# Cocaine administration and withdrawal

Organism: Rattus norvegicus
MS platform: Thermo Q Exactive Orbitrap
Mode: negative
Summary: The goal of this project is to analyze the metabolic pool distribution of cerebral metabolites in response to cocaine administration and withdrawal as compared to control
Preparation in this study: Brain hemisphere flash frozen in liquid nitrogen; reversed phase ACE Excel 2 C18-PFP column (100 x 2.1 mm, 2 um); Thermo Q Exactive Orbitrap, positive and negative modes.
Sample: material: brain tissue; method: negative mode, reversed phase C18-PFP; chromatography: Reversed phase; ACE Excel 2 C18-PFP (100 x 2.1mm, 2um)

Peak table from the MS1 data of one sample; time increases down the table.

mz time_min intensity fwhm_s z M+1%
382.5 5.26 9.1e3 4 - -
747.0 5.26 6.4e3 3 - -
954.2 5.26 6.2e3 3 - -
773.6 5.26 5.7e3 2 - -
359.2 5.27 3.1e4 4 - -
962.5 5.27 1.5e4 2 - -
946.0 5.27 1.2e4 3 - -
573.5 5.27 1.2e4 3 - -
650.9 5.27 1.1e4 2 - -
730.9 5.27 1.1e4 2 1 45
608.2 5.27 1.1e4 3 - -
899.9 5.27 1.0e4 3 - -
526.7 5.27 9.7e3 2 - -
181.0 5.27 6.7e3 3 - -
606.4 5.27 5.8e3 2 - -
645.4 5.27 3.1e4 3 1 52
622.8 5.27 2.6e4 2 - -
716.5 5.27 2.3e4 2 - -
915.1 5.27 1.9e4 4 1 75
567.3 5.27 1.9e4 2 - -
264.3 5.27 1.9e4 3 - -
373.1 5.27 1.9e4 4 1 37
372.3 5.27 1.8e4 6 - -
383.1 5.27 1.5e4 3 - -
642.5 5.27 1.3e4 2 - -
914.4 5.27 1.1e4 4 - -
219.3 5.27 8.3e3 3 - -
468.2 5.27 8.3e3 3 - -
979.2 5.27 7.8e3 2 1 75
844.2 5.27 7.0e3 3 - -
955.1 5.27 6.1e3 3 - -
584.4 5.27 6.0e3 2 - -
760.6 5.27 5.9e3 3 - -
452.4 5.27 5.5e3 4 - -
287.3 5.28 3.7e4 2 - -
888.0 5.28 2.2e4 5 - -
688.7 5.28 2.0e4 6 - -
938.9 5.28 2.0e4 2 - -
682.4 5.28 1.8e4 3 - -
930.3 5.28 1.7e4 3 - -
632.6 5.28 1.1e4 2 - -
857.6 5.28 1.1e4 2 - -
940.5 5.28 9.3e3 2 - -
85.0 5.28 9.1e3 2 - -
504.3 5.28 8.7e3 1 - -
487.3 5.28 7.8e3 3 - -
885.7 5.28 7.6e3 3 - -
881.4 5.28 7.4e3 3 - -
978.6 5.28 6.5e3 3 - -
514.4 5.28 6.3e3 3 - -
809.3 5.28 6.2e3 3 - -
456.1 5.28 5.8e3 3 - -
467.0 5.28 5.7e3 3 - -
352.3 5.28 5.4e3 3 - -
824.6 5.28 5.4e3 3 - -
952.3 5.28 2.8e4 1 - -
951.5 5.28 2.3e4 4 - -
903.4 5.28 2.0e4 1 - -
973.0 5.28 1.8e4 2 - -
972.1 5.28 1.7e4 3 - -
491.1 5.28 1.6e4 2 - -
767.2 5.28 1.1e4 1 1 43
991.7 5.28 1.1e4 2 - -
242.3 5.28 1.0e4 4 - -
676.9 5.28 9.8e3 3 - -
878.3 5.28 9.7e3 3 - -
419.1 5.28 9.1e3 5 - -
657.3 5.29 2.1e4 3 - -
353.3 5.29 2.0e4 2 - -
928.2 5.29 1.9e4 5 - -
927.4 5.29 1.7e4 2 - -
422.2 5.29 1.2e4 3 - -
351.2 5.29 1.1e4 3 - -
833.7 5.29 1.1e4 3 - -
822.6 5.29 9.1e3 5 - -
846.5 5.29 7.9e3 4 - -
709.7 5.29 5.7e3 2 - -
615.1 5.30 3.4e4 1 - -
929.3 5.30 2.7e4 3 - -
421.3 5.30 2.5e4 1 - -
905.5 5.30 2.0e4 3 1 58
675.0 5.30 1.7e4 5 - -
639.3 5.30 1.6e4 2 - -
347.3 5.30 1.5e4 3 - -
981.2 5.30 1.1e4 6 - -
855.7 5.30 9.1e3 1 - -
996.1 5.30 5.7e3 2 - -
658.8 5.30 3.4e4 2 - -
861.5 5.30 3.3e4 2 - -
478.5 5.30 3.1e4 1 - -
516.4 5.30 2.4e4 2 - -
285.2 5.30 1.8e4 4 - -
788.3 5.30 1.6e4 2 - -
944.0 5.30 1.5e4 3 - -
931.3 5.30 1.1e4 5 - -
712.5 5.30 9.7e3 3 - -
886.8 5.31 2.5e4 2 - -
425.5 5.31 2.2e4 3 - -
728.6 5.31 2.2e4 2 - -
917.5 5.31 1.9e4 4 1 81
497.4 5.31 1.4e4 2 - -
864.3 5.31 1.3e4 6 - -
87.0 5.31 1.1e4 2 - -
758.8 5.31 9.6e3 2 - -
411.3 5.31 9.4e3 4 - -
942.3 5.31 8.0e3 3 - -
961.7 5.31 8.0e3 4 - -
397.3 5.31 3.2e4 1 - -
708.6 5.31 2.9e4 2 - -
157.1 5.31 2.7e4 2 - -
606.0 5.31 2.7e4 3 - -
343.2 5.31 2.3e4 6 - -
971.3 5.31 2.2e4 2 - -
441.3 5.31 2.1e4 2 - -
260.1 5.31 2.1e4 2 - -
591.4 5.31 1.6e4 4 - -
835.9 5.31 1.6e4 2 - -
916.8 5.31 1.6e4 2 - -
352.8 5.31 1.5e4 3 - -
407.2 5.31 1.5e4 2 - -
812.2 5.31 1.3e4 3 - -
652.2 5.31 1.2e4 2 - -
567.4 5.31 1.2e4 2 - -
152.1 5.31 8.6e3 3 - -
559.5 5.32 3.4e4 3 - -
257.3 5.32 3.2e4 3 - -
968.3 5.32 2.7e4 2 - -
925.0 5.32 2.7e4 2 - -
446.5 5.32 2.7e4 2 - -
763.7 5.32 2.6e4 3 - -
542.9 5.32 2.1e4 3 - -
416.2 5.32 1.2e4 2 - -
679.3 5.32 1.0e4 2 - -
643.5 5.32 9.9e3 6 - -
131.1 5.32 7.9e3 3 - -
990.3 5.32 5.5e3 5 - -
637.3 5.33 3.4e4 3 - -
636.3 5.33 3.2e4 2 - -
921.8 5.33 2.6e4 2 - -
685.2 5.33 2.4e4 2 - -
334.3 5.33 2.2e4 4 - -
919.9 5.33 2.2e4 2 - -
724.1 5.33 2.1e4 5 - -
746.2 5.33 2.1e4 3 - -
850.2 5.33 2.0e4 2 - -
833.1 5.33 1.7e4 3 - -
959.3 5.33 1.7e4 3 - -
429.2 5.33 1.3e4 4 - -
215.1 5.33 7.4e3 3 - -
863.9 5.34 3.4e4 3 - -
938.7 5.34 3.2e4 10 - -
709.3 5.34 2.9e4 3 - -
361.3 5.34 2.9e4 3 - -
724.7 5.34 2.7e4 2 - -
89.1 5.34 2.3e4 3 - -
901.2 5.34 2.3e4 11 - -
600.3 5.34 2.0e4 3 - -
469.3 5.34 1.7e4 2 - -
654.2 5.34 1.7e4 4 - -
199.2 5.34 1.6e4 6 - -
221.2 5.34 1.6e4 4 - -
341.2 5.34 1.5e4 2 - -
816.9 5.34 9.6e3 3 - -
588.3 5.34 7.3e3 3 - -
699.3 5.34 3.6e4 4 - -
350.8 5.34 3.3e4 2 - -
379.3 5.34 3.1e4 3 - -
677.4 5.34 3.0e4 2 - -
433.4 5.34 3.0e4 3 - -
855.6 5.34 2.7e4 2 - -
313.4 5.34 2.7e4 1 - -
599.1 5.34 2.3e4 1 - -
165.0 5.34 1.3e4 3 - -
386.4 5.34 1.2e4 4 - -
669.7 5.34 9.1e3 2 - -
141.1 5.34 6.8e3 2 - -
810.5 5.35 2.8e4 8 - -
560.5 5.35 2.8e4 3 - -
337.3 5.35 2.6e4 5 - -
920.5 5.35 2.4e4 4 - -
698.7 5.35 2.4e4 2 - -
498.5 5.35 2.3e4 3 - -
307.2 5.35 2.2e4 1 - -
573.2 5.35 1.8e4 4 - -
271.2 5.35 3.7e4 2 - -
717.1 5.35 2.6e4 2 1 70
919.0 5.35 2.0e4 4 - -
220.2 5.35 1.8e4 1 - -
443.4 5.35 1.6e4 3 - -
541.2 5.35 7.9e3 5 - -
836.3 5.36 2.2e4 5 - -
658.5 5.36 1.8e4 3 - -
465.3 5.36 1.8e4 3 - -
680.5 5.36 1.8e4 4 - -
545.5 5.37 3.6e4 2 - -
655.5 5.37 3.2e4 3 - -
565.2 5.37 2.7e4 3 - -
570.1 5.37 2.5e4 3 - -
811.7 5.37 1.8e4 1 1 79
648.9 5.37 1.7e4 2 - -
95.0 5.37 9.5e3 5 - -
389.0 5.37 2.7e4 2 - -
749.1 5.37 2.3e4 2 - -
398.9 5.37 2.2e4 2 - -
371.3 5.37 2.2e4 3 - -
423.2 5.37 2.0e4 4 - -
846.6 5.37 1.8e4 2 - -
383.2 5.37 1.5e4 2 - -
673.5 5.37 1.5e4 3 - -
143.1 5.37 1.5e4 1 - -
470.6 5.37 1.4e4 4 - -
652.5 5.37 1.0e4 4 - -
105.1 5.37 1.0e4 3 - -
395.6 5.37 9.5e3 2 - -
205.2 5.38 3.4e4 2 - -
684.6 5.38 3.0e4 3 - -
217.2 5.38 3.0e4 3 - -
689.4 5.38 2.5e4 4 - -
361.1 5.38 2.5e4 1 - -
681.9 5.38 2.4e4 2 - -
977.4 5.38 1.7e4 3 - -
671.2 5.38 1.6e4 4 - -
457.6 5.38 1.5e4 2 - -
714.1 5.38 1.3e4 2 - -
837.4 5.38 1.3e4 7 - -
566.8 5.38 1.1e4 6 - -
613.3 5.39 3.6e4 2 - -
518.5 5.39 3.1e4 4 - -
377.1 5.39 2.7e4 2 - -
891.1 5.39 2.7e4 2 1 51
972.4 5.39 2.7e4 3 - -
506.6 5.39 1.9e4 4 - -
401.9 5.39 1.9e4 2 - -
858.5 5.39 1.8e4 4 - -
405.4 5.39 1.7e4 4 - -
944.1 5.39 1.4e4 3 - -
810.9 5.39 1.4e4 3 - -
979.5 5.39 1.4e4 6 - -
650.0 5.39 1.4e4 2 - -
414.0 5.39 1.3e4 3 - -
625.2 5.39 3.5e4 2 - -
323.4 5.39 2.8e4 1 - -
716.6 5.39 2.4e4 2 - -
856.6 5.39 2.3e4 4 - -
459.4 5.39 2.2e4 5 - -
818.1 5.39 1.8e4 4 - -
799.4 5.39 1.8e4 2 - -
441.4 5.39 1.7e4 2 - -
912.4 5.39 1.5e4 9 - -
627.3 5.39 1.5e4 3 - -
897.4 5.39 1.4e4 3 - -
461.3 5.39 1.3e4 3 - -
161.3 5.39 9.3e3 2 - -
551.6 5.39 6.4e3 3 - -
636.4 5.40 3.3e4 4 - -
958.9 5.40 2.3e4 4 - -
855.6 5.40 2.3e4 2 - -
430.4 5.40 1.3e4 2 - -
915.1 5.41 2.5e4 5 - -
184.1 5.41 1.9e4 4 - -
456.5 5.41 1.5e4 2 - -
374.1 5.41 3.3e4 2 - -
690.6 5.41 2.5e4 3 - -
922.8 5.41 2.1e4 3 - -
835.0 5.41 2.0e4 3 - -
373.2 5.41 1.9e4 2 - -
382.5 5.42 1.1e4 3 - -
896.2 5.43 3.2e4 6 1 74
589.2 5.43 3.2e4 2 - -
367.4 5.43 2.5e4 4 - -
381.6 5.43 2.3e4 4 - -
696.6 5.43 1.9e4 3 - -
890.3 5.43 1.9e4 3 - -
121.0 5.43 1.9e4 4 - -
985.1 5.43 1.8e4 3 - -
135.0 5.43 1.5e4 2 - -
624.2 5.43 1.2e4 4 - -
649.6 5.43 3.3e4 4 - -
417.3 5.43 3.3e4 4 - -
643.2 5.43 2.9e4 2 - -
701.6 5.43 2.6e4 3 - -
89.1 5.43 2.4e4 2 - -
861.2 5.43 2.3e4 4 - -
497.1 5.43 2.1e4 4 - -
398.3 5.43 2.0e4 2 - -
664.0 5.43 1.8e4 4 - -
116.1 5.43 1.7e4 3 - -
602.1 5.44 3.4e4 2 - -
837.1 5.44 3.2e4 2 - -
792.7 5.44 2.8e4 2 - -
637.5 5.44 2.3e4 3 1 65
519.5 5.44 1.9e4 2 - -
85.1 5.44 1.7e4 2 - -
642.5 5.44 1.6e4 3 - -
651.3 5.45 3.2e4 5 - -
662.7 5.45 3.0e4 6 - -
618.9 5.45 2.0e4 6 - -
371.2 5.45 1.1e4 3 - -
981.6 5.45 2.6e4 3 - -
688.8 5.45 2.5e4 3 - -
481.6 5.45 2.3e4 2 - -
947.0 5.45 2.0e4 2 - -
778.4 5.45 1.7e4 2 - -
856.4 5.45 1.6e4 6 - -
750.9 5.45 1.5e4 3 - -
581.1 5.45 1.4e4 5 - -
715.5 5.46 3.5e4 3 1 53
726.6 5.46 2.7e4 2 - -
840.0 5.46 2.3e4 4 - -
406.5 5.46 2.3e4 4 - -
790.5 5.46 2.2e4 4 - -
976.1 5.46 2.0e4 2 - -
453.3 5.46 1.5e4 3 - -
887.4 5.47 3.4e4 3 - -
373.3 5.47 3.4e4 2 - -
699.3 5.47 3.1e4 2 - -
837.7 5.47 2.6e4 3 - -
366.3 5.47 2.6e4 2 - -
893.1 5.47 2.6e4 3 - -
343.1 5.47 2.5e4 2 - -
397.2 5.47 2.2e4 3 - -
355.3 5.47 2.2e4 2 - -
393.3 5.47 2.1e4 3 - -
410.5 5.47 1.8e4 3 - -
354.4 5.47 1.8e4 3 - -
723.4 5.47 1.6e4 3 - -
806.9 5.47 1.3e4 4 - -
802.2 5.47 1.1e4 3 - -
768.7 5.47 1.1e4 4 - -
231.2 5.47 9.9e3 3 - -
337.7 5.47 3.0e4 4 - -
953.6 5.47 2.9e4 2 1 54
409.5 5.47 2.7e4 4 - -
798.4 5.47 2.6e4 2 - -
709.7 5.47 2.5e4 2 - -
644.6 5.47 2.4e4 2 - -
425.3 5.47 2.1e4 2 - -
980.9 5.47 1.9e4 7 - -
922.3 5.47 1.8e4 4 - -
95.0 5.47 1.7e4 4 - -
578.1 5.47 1.3e4 8 - -
923.0 5.48 3.5e4 4 - -
383.3 5.48 3.2e4 2 - -
185.2 5.48 3.1e4 2 - -
932.2 5.48 2.7e4 3 - -
518.5 5.48 2.6e4 5 1 40
448.9 5.48 2.6e4 2 - -
884.4 5.48 2.5e4 2 - -
173.0 5.48 2.1e4 7 - -
241.1 5.48 2.0e4 2 - -
984.2 5.48 1.9e4 5 - -
972.7 5.48 1.8e4 3 - -
335.2 5.48 1.7e4 3 - -
143.1 5.48 1.6e4 7 - -
838.4 5.48 1.5e4 4 - -
229.1 5.48 1.5e4 3 - -
596.7 5.48 1.4e4 3 - -
169.1 5.48 1.3e4 3 - -
219.2 5.48 1.3e4 3 - -
785.6 5.48 1.1e4 2 - -
698.4 5.49 3.4e4 4 - -
299.3 5.49 3.1e4 3 - -
850.5 5.49 3.0e4 4 - -
811.7 5.49 2.9e4 3 - -
291.3 5.49 2.5e4 2 - -
341.4 5.49 1.8e4 2 - -
499.8 5.49 1.7e4 4 - -
407.3 5.49 1.6e4 3 - -
895.6 5.49 1.4e4 6 - -
201.1 5.49 1.3e4 2 - -
512.4 5.49 9.3e3 3 - -
161.0 5.49 7.9e3 4 - -
673.6 5.49 3.6e4 2 - -
301.3 5.49 3.4e4 3 - -
896.7 5.49 2.5e4 5 - -
912.3 5.49 2.5e4 2 1 81
538.5 5.49 2.3e4 3 - -
853.2 5.49 1.9e4 4 - -
940.4 5.49 1.4e4 2 - -
752.5 5.49 1.2e4 4 - -
405.5 5.49 9.9e3 10 - -
665.6 5.49 8.5e3 5 - -
787.6 5.49 7.6e3 5 - -
971.9 5.50 1.8e4 6 - -
872.7 5.50 1.8e4 2 - -
590.1 5.50 1.3e4 2 - -
576.0 5.50 1.3e4 4 - -
312.3 5.50 1.1e4 5 - -
794.2 5.50 1.0e4 2 - -
985.9 5.50 9.7e3 4 - -
621.1 5.50 9.5e3 4 - -
251.4 5.50 8.8e3 3 - -
461.5 5.50 6.0e3 3 - -
900.6 5.51 2.0e4 3 - -
515.8 5.51 1.3e4 2 - -
958.6 5.51 1.1e4 3 - -
775.7 5.51 1.1e4 2 - -
858.4 5.51 8.8e3 2 - -
167.0 5.51 7.2e3 6 - -
724.7 5.51 7.2e3 3 - -
